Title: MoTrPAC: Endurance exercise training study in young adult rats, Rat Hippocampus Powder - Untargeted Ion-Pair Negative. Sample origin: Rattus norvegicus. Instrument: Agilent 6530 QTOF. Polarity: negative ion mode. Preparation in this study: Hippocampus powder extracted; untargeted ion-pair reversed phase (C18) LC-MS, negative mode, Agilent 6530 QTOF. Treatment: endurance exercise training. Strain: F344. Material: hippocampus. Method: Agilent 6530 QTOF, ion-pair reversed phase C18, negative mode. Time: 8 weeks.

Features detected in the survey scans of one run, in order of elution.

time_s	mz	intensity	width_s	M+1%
885	1044.177	4.0e3	10	37
885	1129.153	3.8e3	6	36
885	786.270	3.3e3	6	42
885	783.294	2.7e3	10	42
885	871.247	2.1e3	5	-
885	616.252	2.0e3	6	-
885	552.331	1.9e3	8	34
885	667.625	1.8e3	12	59
885	526.316	1.8e3	4	-
885	868.270	1.3e3	10	-
885	401.897	1.2e3	7	-
885	1178.032	1.1e3	8	-
885	648.324	1.1e3	9	-
885	634.320	1.0e3	5	-
885	1159.020	9.5e2	4	-
886	507.274	3.0e3	4	-
886	1188.564	2.5e3	5	73
886	632.281	1.5e3	17	-
886	787.613	1.3e3	17	-
886	485.277	1.3e3	7	-
886	542.309	1.3e3	17	-
886	558.294	1.2e3	17	-
886	528.475	1.1e3	17	-
887	590.251	4.3e3	4	28
887	845.183	3.9e3	4	-
887	760.206	3.8e3	6	-
887	730.620	3.2e3	15	58
887	570.329	2.8e3	12	41
887	1100.114	1.9e3	8	-
887	822.612	1.9e3	14	71
887	493.338	1.8e3	17	-
887	672.254	1.7e3	3	-
887	727.644	1.5e3	15	-
887	641.255	1.2e3	8	-
887	985.000	1.2e3	7	-
887	1006.013	9.4e2	6	-
890	532.237	2.8e3	4	-
890	470.228	2.2e3	10	-
890	297.131	2.0e3	10	-
890	576.336	1.6e3	8	-
890	316.896	1.0e3	10	-
890	785.442	9.6e2	6	-
890	728.541	9.5e2	10	-
890	401.867	9.5e2	10	-
890	1095.944	9.4e2	9	-
891	750.016	4.3e3	10	29
891	410.206	3.2e3	4	-
891	730.567	2.8e3	10	-
891	570.288	2.3e3	16	-
891	810.539	2.3e3	10	41
891	492.129	2.1e3	8	-
891	822.550	1.9e3	10	-
891	873.391	1.9e3	10	-
891	489.154	1.7e3	9	-
891	577.100	1.3e3	7	-
891	390.282	1.2e3	10	-
891	475.293	1.2e3	10	-
891	646.276	1.2e3	10	-
891	618.255	1.2e3	9	-
891	882.554	1.0e3	10	-
891	231.928	1.0e3	4	-
891	776.178	9.8e2	10	-
892	407.157	4.6e3	9	33
892	582.240	3.7e3	6	-
892	658.370	3.7e3	6	47
892	557.343	3.4e3	6	37
892	826.408	3.0e3	6	45
892	507.236	3.0e3	6	-
892	892.450	3.0e3	10	48
892	953.424	2.5e3	6	56
892	673.306	2.2e3	9	54
892	671.187	2.2e3	6	-
892	664.238	2.0e3	9	-
892	496.106	1.6e3	9	-
892	1013.191	1.5e3	6	-
892	471.969	1.4e3	10	-
892	787.553	1.4e3	10	-
892	727.538	1.3e3	10	-
892	586.282	1.2e3	10	-
892	143.981	1.2e3	10	-
892	1039.956	1.2e3	10	-
892	933.362	1.1e3	9	-
892	818.438	1.1e3	5	-
892	652.331	1.1e3	8	-
892	955.905	1.1e3	9	-
892	738.226	9.6e2	7	-
893	860.189	3.5e3	6	-
893	775.218	3.5e3	9	-
893	687.274	3.3e3	9	39
893	533.247	2.2e3	8	-
893	1043.532	1.8e3	9	-
893	848.388	1.8e3	9	77
893	493.302	1.7e3	10	-
893	667.576	1.7e3	10	59
893	553.290	1.6e3	6	-
893	667.212	1.5e3	5	-
893	1038.395	1.1e3	7	81
893	1123.366	1.0e3	7	-
893	1166.610	9.6e2	10	-
893	651.030	9.5e2	6	-
895	834.987	4.0e3	9	25
895	919.958	2.9e3	10	-
895	1004.930	2.7e3	10	-
895	651.327	2.5e3	10	-
895	741.753	2.1e3	10	-
895	911.695	1.8e3	10	-
895	1174.875	1.8e3	10	-
895	843.249	1.5e3	9	-
895	1081.638	1.4e3	10	-
895	1161.932	9.5e2	9	-
895	773.206	9.4e2	12	-
896	578.290	4.5e3	6	43
896	872.388	3.1e3	10	-
896	957.358	2.6e3	10	44
896	994.280	2.6e3	6	52
896	581.278	2.4e3	7	-
896	435.179	1.8e3	6	-
896	852.408	1.7e3	8	-
896	1042.329	1.7e3	10	57
896	688.232	1.7e3	9	-
896	996.665	1.6e3	10	-
896	928.223	1.5e3	9	-
896	758.281	1.4e3	9	-
896	634.231	1.4e3	4	-
896	732.568	9.5e2	10	-
897	864.123	4.1e3	10	32
897	637.204	3.1e3	4	-
897	1049.484	2.4e3	6	53
897	1034.065	2.2e3	10	49
897	711.270	2.1e3	4	-
897	497.279	2.0e3	10	-
897	708.295	1.9e3	6	-
897	621.258	1.8e3	7	-
897	1156.438	1.4e3	10	-
897	1127.300	1.2e3	10	69
897	722.176	1.1e3	4	-
898	949.096	3.9e3	10	35
898	714.244	3.8e3	11	32
898	884.186	2.5e3	8	39
898	631.280	2.2e3	4	-
898	1071.466	1.9e3	6	61
898	1091.527	1.6e3	8	-
898	969.155	1.4e3	12	-
898	1054.128	1.2e3	9	-
898	604.361	1.2e3	4	-
898	836.390	9.8e2	9	-
899	607.278	2.7e3	9	-
900	582.281	3.6e3	5	-
901	496.313	3.9e3	17	43
901	775.277	3.8e3	5	38
901	684.350	3.8e3	4	-
901	945.230	3.4e3	5	-
901	656.267	3.1e3	3	50
901	755.210	2.9e3	4	-
901	1030.208	2.8e3	5	37
901	297.153	2.2e3	11	-
901	647.320	2.0e3	10	-
901	552.328	1.7e3	5	-
901	727.375	1.5e3	16	-
901	835.048	1.4e3	7	-
901	555.305	1.4e3	5	-
901	1095.119	1.3e3	5	-
901	378.241	1.3e3	5	-
901	882.615	1.2e3	19	-
901	1116.187	1.1e3	4	-
902	523.288	2.5e3	6	-
902	457.235	1.4e3	6	-
902	475.330	1.3e3	28	43
902	621.306	1.2e3	5	-
902	1052.486	1.1e3	4	-
902	543.313	1.0e3	5	-
902	967.507	9.4e2	5	-
903	591.292	3.4e3	5	-
903	578.346	3.1e3	7	38
903	764.224	2.8e3	6	-
903	362.238	2.7e3	5	-
903	667.625	2.4e3	20	43
903	934.177	2.2e3	5	-
903	573.307	2.0e3	6	-
903	934.041	1.8e3	12	-
903	493.339	1.7e3	17	-
903	629.244	1.5e3	12	-
903	882.534	1.3e3	5	-
903	476.277	1.1e3	6	-
903	1052.617	9.9e2	4	-
904	679.246	4.4e3	6	27
904	826.786	3.5e3	17	-
904	679.110	3.2e3	8	23
904	849.199	2.6e3	5	30
904	421.203	2.0e3	10	39
904	130.945	1.9e3	15	-
904	1189.110	1.3e3	4	-
904	1019.157	1.2e3	10	-
904	618.301	9.7e2	11	-
904	753.393	9.6e2	10	-
905	682.286	4.1e3	6	39
905	849.065	2.5e3	6	19
905	337.206	2.5e3	7	-
905	568.255	2.4e3	7	-
905	764.088	1.9e3	7	-
905	767.260	1.9e3	5	-
905	1104.001	1.8e3	8	-
905	679.305	1.7e3	6	-
905	1019.018	1.4e3	7	35
905	671.351	1.4e3	10	-
905	496.268	1.4e3	5	-
905	1038.018	1.2e3	8	-
905	1104.129	1.2e3	11	-
905	1188.975	1.1e3	9	-
905	498.314	1.0e3	21	-
905	666.300	1.0e3	5	-
905	568.312	1.0e3	17	-
905	797.425	9.7e2	12	59
906	594.133	3.0e3	8	-
906	975.500	2.9e3	3	60
906	681.297	2.0e3	4	-
906	342.265	2.0e3	7	-
906	307.196	2.0e3	6	-
906	554.299	2.0e3	6	-
906	112.986	1.6e3	12	-
907	1081.719	3.0e3	17	-
907	526.295	2.9e3	10	44
907	405.261	2.9e3	5	-
907	1166.696	2.7e3	18	-
907	656.831	2.4e3	18	-
907	711.387	1.7e3	8	47
907	231.942	1.3e3	8	-
907	605.407	1.2e3	6	-
907	947.471	1.1e3	4	-
907	608.351	1.1e3	10	-
907	694.391	1.1e3	10	-
907	961.489	1.0e3	13	93
907	551.033	9.8e2	30	-
908	327.196	2.5e3	13	-
908	631.336	1.5e3	14	-
909	544.302	3.9e3	7	-
909	452.280	3.0e3	6	-
909	834.533	2.4e3	7	51
909	820.518	1.4e3	6	-
909	632.340	1.0e3	10	-
909	708.405	1.0e3	14	-
910	1067.186	4.2e3	6	-
910	1152.164	4.0e3	6	-
910	573.424	3.4e3	6	29
910	1137.631	2.8e3	5	68
910	1004.486	1.5e3	6	-
910	919.509	1.5e3	6	85
910	1004.621	1.3e3	4	-
910	480.311	1.1e3	5	-
910	644.304	1.1e3	10	-
910	1174.580	1.1e3	5	-
911	381.232	2.6e3	5	-
912	911.764	3.5e3	17	-
912	316.921	1.6e3	7	-
912	741.396	1.5e3	9	-
912	729.394	1.5e3	9	-
912	737.401	1.1e3	8	-
912	779.408	1.0e3	11	77
912	732.620	1.0e3	33	-
913	996.743	3.7e3	16	-
913	571.854	2.3e3	17	-
913	432.216	2.0e3	8	-
913	743.409	1.9e3	6	-
913	486.877	1.4e3	18	-
913	387.026	1.2e3	34	-
913	502.294	1.2e3	4	-
913	740.436	1.1e3	5	-
913	402.296	1.0e3	26	-
913	369.222	9.9e2	8	-
914	924.371	3.6e3	6	47
914	570.331	2.1e3	19	-
914	425.258	2.0e3	5	32
914	720.396	1.4e3	6	-
914	542.303	1.2e3	18	-
914	469.029	1.2e3	17	-
914	709.364	9.9e2	12	-
914	467.287	9.8e2	12	-
915	673.369	4.0e3	6	38
915	648.250	2.9e3	5	-
915	1178.177	2.8e3	6	-
915	527.337	2.6e3	8	-
915	568.324	2.4e3	11	-
915	716.256	2.1e3	6	-
915	543.328	2.0e3	6	-
915	886.213	1.9e3	6	-
915	723.384	1.8e3	7	-
915	750.317	1.7e3	6	-
915	469.283	1.7e3	6	-
915	733.225	1.6e3	4	-
915	607.337	1.4e3	6	60
915	1056.165	1.3e3	7	-
915	971.190	1.3e3	5	-
915	988.157	1.1e3	4	-
915	903.181	1.1e3	4	-
915	734.421	1.0e3	9	-
916	923.247	4.4e3	6	49
916	1008.225	4.4e3	6	37
916	1104.682	3.3e3	5	62
916	670.392	3.1e3	6	-
916	1093.201	2.9e3	6	38
916	481.328	2.2e3	9	-
916	1189.663	2.1e3	4	48
916	999.642	1.7e3	4	-
916	801.236	1.7e3	6	-
916	458.349	1.7e3	8	-
916	760.426	1.4e3	4	-
916	482.333	1.2e3	4	-
916	1073.136	9.5e2	4	-
916	655.358	9.3e2	6	-
916	942.317	9.3e2	6	-
917	684.408	4.2e3	6	41
917	652.383	2.0e3	6	-
917	747.345	2.0e3	4	-
917	461.290	1.9e3	5	35
917	772.360	1.8e3	6	-
917	461.321	1.6e3	7	-
917	610.313	1.5e3	5	-
917	549.320	1.4e3	6	-
917	1026.319	1.3e3	6	-
917	513.312	1.1e3	7	-
918	633.354	2.2e3	7	-
918	613.287	2.2e3	5	-
918	622.234	2.0e3	7	-
918	1019.648	1.7e3	9	-
918	792.188	1.3e3	5	-
919	1004.337	4.4e3	10	43
919	537.257	3.7e3	8	37
919	1075.693	2.2e3	6	76
919	1032.589	2.2e3	7	78
919	534.283	2.2e3	8	-
919	1023.646	2.0e3	6	74
919	707.211	1.7e3	7	-
919	1023.486	1.2e3	11	55
919	644.347	1.2e3	22	-
919	1108.620	1.1e3	5	-
919	1117.566	1.0e3	6	-
919	1041.631	9.9e2	8	-
919	566.501	9.4e2	13	-
920	722.534	4.3e3	6	50
920	721.328	3.9e3	8	38
920	718.356	3.6e3	7	57
920	1134.657	3.3e3	6	69
920	143.992	3.0e3	13	-
920	950.389	2.6e3	6	67
920	806.305	2.4e3	8	30
920	528.475	2.2e3	15	33
920	312.177	1.9e3	7	-
920	1131.681	1.8e3	7	64
920	309.206	1.7e3	5	-
920	806.499	1.7e3	8	54
920	441.203	1.4e3	5	-
920	624.318	1.3e3	7	-
920	570.338	1.2e3	13	-
920	891.283	1.2e3	7	-
920	594.341	1.1e3	8	-
921	724.303	3.4e3	10	30
921	227.202	2.8e3	5	-
921	809.280	2.1e3	11	49
921	803.331	1.7e3	8	-
921	566.371	1.5e3	5	-
921	820.516	1.4e3	13	56
921	973.281	1.0e3	6	-
922	1045.668	2.5e3	8	57
922	544.282	2.2e3	9	-
922	664.380	1.6e3	9	-
922	1067.648	1.5e3	5	64
923	1152.163	4.4e3	10	35
923	281.249	3.3e3	8	-
923	973.625	3.2e3	6	47
923	1152.625	1.4e3	7	54
923	710.422	1.3e3	6	-
923	713.398	1.3e3	10	-
923	484.364	1.3e3	9	-
923	282.252	1.2e3	5	-
923	699.387	1.1e3	7	69
923	728.647	1.1e3	27	-
923	894.256	1.1e3	9	-
923	487.340	9.4e2	6	-
924	1030.352	4.0e3	10	38
924	572.317	4.0e3	7	30
924	506.290	2.4e3	6	38
924	1058.602	2.3e3	5	-
924	569.340	1.7e3	5	-
924	823.614	1.0e3	25	-
924	1143.583	9.6e2	13	-
924	827.249	9.6e2	13	-
924	321.212	9.6e2	4	-
925	556.307	3.6e3	5	-
925	560.299	3.1e3	5	-
925	421.238	1.5e3	5	-
925	742.272	1.4e3	7	-
925	680.415	1.3e3	5	-
925	683.389	1.3e3	6	-
925	988.159	1.1e3	6	-
925	715.366	9.9e2	7	-
925	1073.138	9.4e2	7	-
926	648.249	3.9e3	6	25
926	999.640	3.0e3	5	54
926	729.385	2.7e3	6	51
926	733.226	2.1e3	6	-
